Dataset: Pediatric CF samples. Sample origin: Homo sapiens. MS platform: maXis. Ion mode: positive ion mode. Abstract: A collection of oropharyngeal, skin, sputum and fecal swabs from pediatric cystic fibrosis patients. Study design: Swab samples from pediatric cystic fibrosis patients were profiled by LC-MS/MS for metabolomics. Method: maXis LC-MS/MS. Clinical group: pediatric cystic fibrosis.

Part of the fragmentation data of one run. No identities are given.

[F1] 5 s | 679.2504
337.1033 48
338.1091 9
365.1330 100
366.1379 16
367.1425 3

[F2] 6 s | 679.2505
337.1017 43
338.1039 13
365.1338 100
366.1353 18
367.1378 3

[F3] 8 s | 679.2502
337.1016 55
338.1026 10
365.1333 100
366.1385 20

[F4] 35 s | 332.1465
105.0286 81
106.0307 9
149.0562 100
150.0591 13

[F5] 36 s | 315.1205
105.0281 100
106.0330 10
149.0561 83
150.0616 20
215.0189 5

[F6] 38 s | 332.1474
105.0293 71
106.0314 3
149.0560 100
150.0580 12

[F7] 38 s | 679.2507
337.1016 43
338.1101 6
365.1340 100
366.1354 18
367.1386 3

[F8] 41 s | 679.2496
337.1035 55
338.1049 5
365.1336 100
366.1374 17
367.1427 4

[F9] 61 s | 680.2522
337.1046 44
338.1062 12
365.1344 100
366.1367 28
367.1422 4

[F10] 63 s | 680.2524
337.1053 37
338.1074 9
365.1329 100
366.1367 24
367.1378 4

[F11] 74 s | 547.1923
155.0244 3
233.0739 12
311.2487 4
331.2395 4
337.1025 100
338.1102 22
362.9504 3
366.9533 4
374.8564 4
524.7101 3

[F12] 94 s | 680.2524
337.1034 45
338.1062 12
365.1339 100
366.1342 28
367.1384 5

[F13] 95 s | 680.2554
337.1034 64
338.1055 9
339.1060 3
365.1329 100
366.1379 30

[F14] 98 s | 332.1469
105.0297 60
149.0562 100
150.0591 18

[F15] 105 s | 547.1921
233.0764 12
233.1528 4
337.1028 100
337.1592 3
338.1008 26
339.1089 7
389.0892 4
422.9734 4
506.0873 4

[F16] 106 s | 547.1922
163.0673 3
233.0764 12
243.0954 4
337.0649 5
337.1019 100
338.1074 25
339.1227 4
397.0349 3
428.7977 4
449.0054 3
467.1047 4
480.9151 5

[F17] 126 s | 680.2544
337.1034 52
338.1046 8
365.1337 100
366.1374 23
367.1393 5

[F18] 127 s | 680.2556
337.1029 60
338.1128 4
365.1341 100
366.1356 22
367.1455 4

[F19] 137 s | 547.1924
174.8953 5
233.0298 3
233.0755 15
288.0547 5
325.8493 4
337.1034 100
338.1051 14
339.1160 4
359.1095 3
392.9901 4
493.9495 3

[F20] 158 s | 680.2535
337.1021 49
338.1060 6
365.1338 100
366.1370 30
367.1419 3

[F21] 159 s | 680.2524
337.1024 46
338.1038 9
365.1329 100
366.1348 20
367.1407 3

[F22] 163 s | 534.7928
127.0820 12
149.0547 7
155.0734 12
157.0832 7
197.0820 7
224.1310 6
244.1260 6
252.2167 7
260.9893 7
283.0254 10
317.0880 7
318.1209 8
320.9801 7
322.2318 6
326.0576 8
337.1008 100
338.1154 19
365.1370 9
366.1396 8
367.0953 6
387.0488 8
391.1074 7
399.0680 7
438.4038 8
457.7611 8
468.7233 9
506.7627 11
534.7860 18

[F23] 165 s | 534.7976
115.0316 6
143.0258 7
155.0853 12
173.0808 5
221.0763 5
223.0908 6
274.0540 8
278.9269 7
314.0844 6
337.1017 100
338.1107 8
343.7915 6
365.1350 35
366.1512 7
374.9001 6
393.1271 6
405.0170 6
406.0730 10
417.0945 5
422.9345 7
427.1047 5
450.9355 5
466.0287 6
478.1042 7
506.3003 6
531.3729 8

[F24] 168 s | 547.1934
233.0759 11
234.0799 4
337.1028 100
338.1055 23
339.1024 5
350.9268 3

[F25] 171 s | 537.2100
106.0577 5
115.9529 5
145.0785 6
149.0523 4
167.0700 9
192.8785 9
205.0938 8
215.0292 5
222.1242 5
223.0946 4
225.0599 6
225.1031 5
259.0362 5
269.0882 4
283.0523 5
303.0886 8
337.1046 100
338.1002 12
339.1157 6
357.0943 5
361.9481 5
366.1421 10
387.1457 5
408.0331 7
428.9233 5
452.8207 6
494.2175 4
535.1717 5

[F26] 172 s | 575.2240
101.0638 6
105.0306 4
179.0978 6
192.0443 8
220.9895 4
243.0921 7
261.1069 31
262.1096 5
262.1386 7
263.0905 9
278.1288 6
298.1099 8
311.0712 6
337.1017 100
338.1092 19
339.0938 7
363.0697 4
365.1357 85
366.1019 7
366.1392 20
368.9594 4
381.1278 6
393.0424 4
403.1272 5
453.8525 5
454.1159 7
537.0161 4
543.3010 4

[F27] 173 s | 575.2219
189.0333 5
217.0694 6
217.1355 5
233.0772 11
234.0816 5
245.1327 5
251.1302 7
261.1057 30
262.1133 5
263.1192 8
276.9960 5
281.0350 5
311.0358 6
337.0419 5
337.1016 81
338.1057 19
339.1148 6
347.1023 6
365.1368 100
366.0952 7
366.1357 32
367.1362 5
370.9397 8
389.1189 8
440.1032 5
474.8914 5
483.2358 5
504.1659 6

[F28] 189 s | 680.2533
337.1025 49
338.1034 10
365.1342 100
366.1375 16

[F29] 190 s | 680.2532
337.1025 42
338.1055 7
365.1339 100
366.1361 27
367.1405 3

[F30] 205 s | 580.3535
133.0839 5
149.0512 5
249.1055 6
265.1367 16
266.0997 5
267.1145 9
267.1565 50
268.1547 11
283.1395 6
289.1629 8
291.0058 4
299.2108 4
307.0311 5
315.1209 4
318.0884 4
337.1030 100
338.0735 8
338.1031 32
365.1327 10
366.1328 8
367.1384 4
373.0826 5
387.1483 4
395.0822 4
417.1336 5
446.5071 5
525.2809 5
537.2018 4
